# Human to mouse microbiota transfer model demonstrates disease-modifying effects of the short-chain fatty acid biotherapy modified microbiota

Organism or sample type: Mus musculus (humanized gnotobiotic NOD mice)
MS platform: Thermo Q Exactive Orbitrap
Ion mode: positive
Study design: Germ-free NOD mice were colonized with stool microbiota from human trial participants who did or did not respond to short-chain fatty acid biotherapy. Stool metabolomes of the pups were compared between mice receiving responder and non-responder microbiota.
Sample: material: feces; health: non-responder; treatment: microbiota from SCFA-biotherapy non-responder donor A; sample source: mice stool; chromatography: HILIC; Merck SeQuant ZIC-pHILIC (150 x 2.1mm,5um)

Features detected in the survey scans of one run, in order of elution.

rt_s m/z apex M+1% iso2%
319 323.1604 2.3e6 - -
319 316.1542 1.9e6 - -
319 224.1285 1.2e6 - -
319 476.4109 1.2e6 - -
320 436.1614 1.3e6 - -
320 312.1929 1.2e6 - -
320 405.1675 1.2e6 - -
320 257.1136 1.1e6 - -
320 215.1394 1.1e6 - -
321 223.1697 2.2e6 - -
321 271.1909 2.1e6 - -
321 381.1177 2.0e6 - -
321 193.0501 1.2e6 - -
321 365.1423 1.1e6 - -
322 121.0650 3.5e6 - -
322 235.1697 3.2e6 - -
322 285.1461 1.2e6 - -
322 497.3439 1.1e6 - -
323 193.1229 3.2e6 - -
323 321.1445 2.1e6 - -
323 482.3296 1.9e6 - -
323 254.1839 1.4e6 - -
323 301.1767 1.3e6 - -
323 414.1560 1.1e6 - -
323 234.1340 1.1e6 - -
323 439.3575 3.6e6 - -
323 355.1510 1.1e6 - -
323 474.3664 1.1e6 - -
324 226.1190 1.6e6 - -
324 424.1606 1.3e6 - -
324 473.2152 1.2e6 - -
324 298.1645 1.1e6 - -
325 246.1704 2.2e6 - -
325 443.3805 1.4e6 - -
325 475.3781 1.3e6 - -
326 441.2038 3.4e6 - -
326 411.1919 1.6e6 - -
327 407.1825 1.0e6 - -
328 473.3628 2.6e6 - -
328 459.3828 2.2e6 - -
328 138.0916 2.0e6 - -
329 423.3625 3.5e6 36 -
329 455.3525 3.0e6 - -
330 458.3716 2.8e6 - -
333 133.1014 1.0e6 - -
335 421.2071 1.5e6 - -
335 403.1859 1.1e6 - -
335 227.1649 1.1e6 - -
336 558.4525 1.2e6 - -
337 624.4476 2.5e6 - -
338 104.0707 1.3e6 - -
339 440.3609 1.1e6 - -
340 471.3481 1.9e6 - -
340 508.4007 1.1e6 - -
342 291.1338 1.2e6 - -
342 456.3564 1.1e6 - -
343 385.2134 1.7e6 - -
343 437.1948 1.0e6 - -
344 171.1131 2.3e6 - -
344 390.1553 1.6e6 - -
344 217.1076 1.3e6 - -
344 360.1432 1.2e6 - -
345 398.1820 1.1e6 - -
345 407.1827 1.1e6 - -
345 362.1433 1.1e6 - -
346 302.1230 1.6e6 - -
346 281.1140 1.3e6 - -
346 218.0822 1.1e6 - -
347 357.1661 1.0e6 - -
349 224.1034 4.6e6 - -
349 491.3736 2.0e6 - -
349 213.0981 1.1e6 - -
351 265.0975 2.0e6 - -
351 345.1451 1.4e6 - -
352 234.0767 1.7e6 - -
352 262.1653 3.2e6 - -
352 355.1513 1.2e6 - -
352 649.9500 1.1e6 - -
353 274.1073 1.3e6 - -
355 310.1648 1.2e6 - -
356 362.1236 3.4e6 - -
356 204.1236 1.6e6 - -
356 318.1338 1.3e6 - -
357 306.1337 4.6e6 - -
357 227.1282 2.1e6 - -
357 272.1492 1.1e6 - -
358 280.1176 4.0e6 - -
358 194.0817 2.7e6 - -
358 270.1337 2.5e6 - -
358 352.1747 2.3e6 - -
358 171.0656 1.5e6 - -
358 360.1075 1.2e6 - -
358 438.1770 1.0e6 - -
359 396.1657 2.0e6 - -
359 144.1022 1.9e6 - -
360 241.0708 4.7e6 - -
360 325.1541 2.2e6 - -
360 250.1077 1.9e6 - -
360 414.1563 1.1e6 - -
361 233.1499 3.3e6 - -
361 334.1281 2.4e6 - -
361 319.1279 1.7e6 - -
361 195.0658 1.1e6 - -
361 290.1011 1.1e6 - -
362 364.1384 3.5e6 - -
362 267.1343 3.3e6 - -
362 292.1179 3.3e6 - -
362 222.0766 2.6e6 - -
362 208.0973 2.4e6 - -
362 296.1486 2.4e6 - -
362 348.1442 2.2e6 - -
362 368.1336 1.9e6 - -
362 378.1547 1.8e6 - -
362 405.1671 1.3e6 - -
362 100.0643 1.2e6 - -
362 358.1492 1.2e6 - -
362 274.1291 2.1e6 - -
362 396.1288 1.8e6 - -
362 186.1130 1.7e6 - -
362 277.1184 1.7e6 - -
362 346.1284 1.5e6 - -
362 246.0977 1.5e6 - -
362 258.0975 1.4e6 - -
362 310.0913 1.4e6 - -
362 306.0974 1.4e6 - -
362 178.0868 1.3e6 - -
362 397.1638 1.1e6 - -
362 148.0971 1.1e6 - -
362 204.1430 1.1e6 - -
363 336.1435 3.2e6 - -
363 238.1079 3.2e6 - -
363 308.1121 3.0e6 - -
363 312.1429 2.8e6 - -
363 278.1019 2.5e6 - -
363 166.0867 2.5e6 - -
363 232.0975 2.3e6 - -
363 363.1551 2.2e6 - -
363 152.0709 2.1e6 - -
363 257.1501 1.6e6 - -
363 330.1547 1.6e6 - -
363 232.1082 1.5e6 - -
363 412.1605 1.4e6 - -
363 284.1488 1.3e6 - -
363 301.1399 1.3e6 - -
363 325.1390 1.2e6 - -
363 323.1238 1.1e6 - -
363 404.1334 1.1e6 - -
363 185.0813 1.0e6 - -
363 146.0603 1.0e6 - -
364 240.1235 4.5e6 - -
364 266.1024 4.1e6 - -
364 322.1271 4.1e6 - -
364 268.1178 3.7e6 - -
364 282.1329 3.7e6 - -
364 130.0865 2.9e6 - -
364 184.0973 2.9e6 - -
364 325.0920 2.6e6 - -
364 111.0441 2.1e6 - -
364 116.0708 2.1e6 - -
364 237.0760 1.7e6 - -
364 304.1184 1.7e6 - -
364 314.1599 1.6e6 - -
364 220.0986 1.5e6 - -
364 254.0745 1.4e6 - -
364 276.1449 1.4e6 - -
364 362.2540 1.4e6 - -
364 498.3253 1.3e6 - -
364 451.1789 1.3e6 - -
364 302.1028 1.2e6 - -
364 316.1191 1.2e6 - -
364 231.1344 1.0e6 - -
364 221.0926 1.0e6 - -
365 351.1538 4.7e6 - -
365 320.1116 2.8e6 - -
365 240.0692 2.5e6 - -
365 366.1538 2.4e6 - -
365 271.1297 2.3e6 - -
365 206.0824 2.0e6 - -
365 278.1244 1.9e6 - -
365 209.1178 1.8e6 - -
365 378.1184 1.8e6 - -
365 356.1338 1.8e6 - -
365 345.1179 1.7e6 - -
365 253.1183 1.7e6 - -
365 384.1650 1.4e6 - -
365 501.2457 1.4e6 - -
365 381.1665 1.4e6 - -
365 283.1285 1.4e6 - -
365 257.1136 1.2e6 - -
365 440.1918 1.1e6 - -
365 185.1292 1.1e6 - -
365 278.1386 1.1e6 - -
365 347.1252 1.1e6 - -
365 209.1541 1.0e6 - -
366 310.1280 5.4e6 25 -
366 338.1222 5.2e6 - -
366 226.1078 5.0e6 - -
366 256.1182 4.6e6 - -
366 269.1131 3.6e6 - -
366 186.0766 3.6e6 - -
366 350.1221 3.2e6 - -
366 265.1184 3.1e6 - -
366 294.1325 3.1e6 - -
366 340.1382 3.0e6 - -
366 242.1026 2.8e6 - -
366 282.0970 2.8e6 - -
366 224.0921 2.7e6 - -
366 242.1136 2.5e6 - -
366 216.1235 2.3e6 - -
366 304.1390 2.2e6 - -
366 328.1387 2.2e6 - -
366 368.1703 2.1e6 - -
366 251.1029 2.1e6 - -
366 264.1233 2.1e6 - -
366 266.1390 2.1e6 - -
366 262.1293 2.0e6 - -
366 198.1130 1.9e6 - -
366 218.1028 1.8e6 - -
366 307.1293 1.7e6 - -
366 273.1238 1.6e6 - -
366 293.1133 1.6e6 - -
366 379.1025 1.4e6 - -
366 375.1552 1.4e6 - -
366 181.0500 1.3e6 - -
366 392.1339 1.2e6 - -
366 342.1184 1.2e6 - -
366 153.0549 1.2e6 - -
366 410.1815 1.2e6 - -
366 357.1660 1.2e6 - -
366 318.1543 1.1e6 - -
366 284.1258 1.1e6 - -
366 245.1387 1.0e6 - -
367 196.0974 3.6e6 - -
367 298.1281 3.5e6 - -
367 316.1390 2.8e6 - -
367 252.1233 2.6e6 - -
367 240.0872 2.3e6 - -
367 190.1079 2.3e6 - -
367 303.1340 1.9e6 - -
367 305.1499 1.6e6 - -
367 468.1867 1.4e6 - -
367 298.1459 1.4e6 - -
367 264.0868 1.3e6 - -
367 248.1136 1.3e6 - -
367 388.1602 1.3e6 - -
367 254.1387 1.3e6 - -
367 343.1579 1.2e6 - -
367 346.1485 1.1e6 - -
367 273.1449 1.1e6 - -
367 223.1080 1.1e6 - -
367 435.1799 1.1e6 - -
367 301.1188 1.1e6 - -
367 556.2995 1.1e6 - -
367 344.1130 1.1e6 - -
367 305.1131 1.1e6 - -
367 332.1327 1.0e6 - -
367 234.1340 1.0e6 - -
368 354.1544 3.3e6 - -
368 271.0580 3.2e6 - -
368 201.0764 2.6e6 - -
368 308.1488 2.6e6 - -
368 362.1436 1.5e6 - -
368 229.1185 1.4e6 - -
368 226.0821 1.4e6 - -
368 322.1445 1.4e6 - -
368 235.1080 1.3e6 - -
368 313.1398 1.3e6 - -
368 302.1601 1.2e6 - -
368 356.1704 1.2e6 - -
368 369.1670 1.2e6 - -
368 422.1446 1.2e6 - -
369 210.0766 2.9e6 - -
369 418.2056 1.3e6 - -
369 213.0763 1.2e6 - -
369 329.1709 1.1e6 - -
369 331.1294 1.1e6 - -
369 297.0964 1.0e6 - -
370 397.1132 3.2e6 - -
370 228.0870 1.8e6 - -
370 276.0870 1.4e6 - -
370 398.1815 1.3e6 - -
370 373.2337 1.1e6 - -
371 170.0816 2.3e6 - -
371 288.1419 2.3e6 - -
371 286.1279 2.1e6 - -
371 372.1650 1.2e6 - -
371 144.0658 1.2e6 - -
372 296.1130 3.4e6 - -
372 408.1652 2.7e6 40 -
372 360.1651 2.1e6 - -
372 309.1444 1.9e6 - -
372 379.1509 1.7e6 - -
372 337.1406 1.6e6 - -
372 332.1132 1.5e6 - -
372 262.1075 1.4e6 - -
372 259.1291 1.2e6 - -
372 333.1441 1.1e6 - -
372 162.0763 1.0e6 - -
372 254.1026 5.1e6 - -
372 417.2026 4.7e6 - -
372 326.1587 4.5e6 - -
372 281.1499 3.6e6 - -
372 252.0869 3.0e6 - -
372 314.1229 2.3e6 - -
372 140.0709 2.2e6 - -
372 398.1444 1.8e6 - -
372 168.0659 1.5e6 - -
372 344.1328 1.3e6 - -
372 268.0820 1.3e6 - -
372 315.1558 1.3e6 - -
372 410.1450 1.3e6 - -
372 400.1603 1.2e6 - -
372 245.1024 1.0e6 - -
373 151.0968 2.8e6 - -
373 326.1231 2.4e6 - -
373 218.0928 1.7e6 - -
373 374.1438 1.4e6 - -
374 270.0976 4.7e6 - -
374 309.0862 4.7e6 - -
374 370.1496 4.2e6 - -
374 248.0922 3.6e6 - -
374 258.1339 3.2e6 - -
374 338.1600 2.2e6 - -
374 156.0659 2.0e6 - -
374 361.1400 1.9e6 - -
374 100.0651 1.7e6 - -
374 192.0690 1.7e6 - -
374 323.1242 1.4e6 - -
374 203.0919 1.3e6 - -
374 353.1418 1.2e6 - -
374 211.0605 1.0e6 - -
375 273.0851 5.2e6 16 -
375 200.0923 3.7e6 - -
375 225.1236 3.6e6 - -
375 300.1437 2.4e6 - -
375 232.1185 2.2e6 - -
375 188.0922 2.1e6 - -
375 211.1081 2.1e6 - -
375 339.1554 1.8e6 - -
375 241.1184 1.8e6 - -
375 141.1137 1.6e6 - -
375 473.2141 1.6e6 - -
375 384.1647 1.3e6 - -
375 428.1560 1.3e6 - -
375 215.0921 1.1e6 - -
375 239.1027 1.0e6 - -
376 227.1028 5.3e6 16 -
376 281.0916 3.3e6 - -
376 284.1122 3.1e6 - -
376 100.0785 2.4e6 - -
376 255.1338 2.2e6 - -
376 271.1123 2.0e6 - -
376 242.1390 1.3e6 - -
376 367.1009 1.0e6 - -
376 229.0711 1.0e6 - -
376 247.1290 1.0e6 - -
377 100.0816 2.1e6 - -
377 180.0659 1.8e6 - -
377 344.1699 1.2e6 - -
377 213.1238 1.2e6 - -
378 283.1419 2.8e6 - -
378 564.1402 2.5e6 46 -
378 198.0767 2.2e6 - -
378 295.1290 1.9e6 - -
378 165.0549 1.7e6 - -
378 285.1567 1.2e6 - -
378 199.0606 1.1e6 - -
378 214.1185 1.1e6 - -
378 497.1785 1.0e6 - -
379 294.0970 4.4e6 19 -
379 254.1503 3.7e6 - -
379 225.0764 3.5e6 - -
379 174.0765 3.5e6 - -
379 197.0926 1.4e6 - -
379 260.1611 1.3e6 - -
379 193.0500 1.2e6 - -
379 168.1234 1.2e6 - -
379 299.1604 1.1e6 - -
380 266.1243 1.9e6 - -
380 202.1079 1.8e6 - -
380 183.0657 1.7e6 - -
381 235.0605 3.4e6 - -
381 244.1185 2.9e6 - -
381 228.1235 2.5e6 - -
381 260.1133 2.0e6 - -
381 220.1184 1.8e6 - -
382 174.1129 3.3e6 - -
382 334.0897 1.9e6 - -
383 309.0376 4.8e6 - -
383 236.0924 4.6e6 - -
383 238.1288 1.9e6 - -
383 286.1412 1.4e6 - -
383 128.0708 1.0e6 - -
383 207.0657 1.6e6 - -
384 290.1129 1.4e6 - -
385 158.0816 5.0e6 - -
385 172.0972 2.6e6 - -
385 231.0867 1.4e6 - -
385 231.1060 1.1e6 - -
386 138.0552 1.1e6 - -
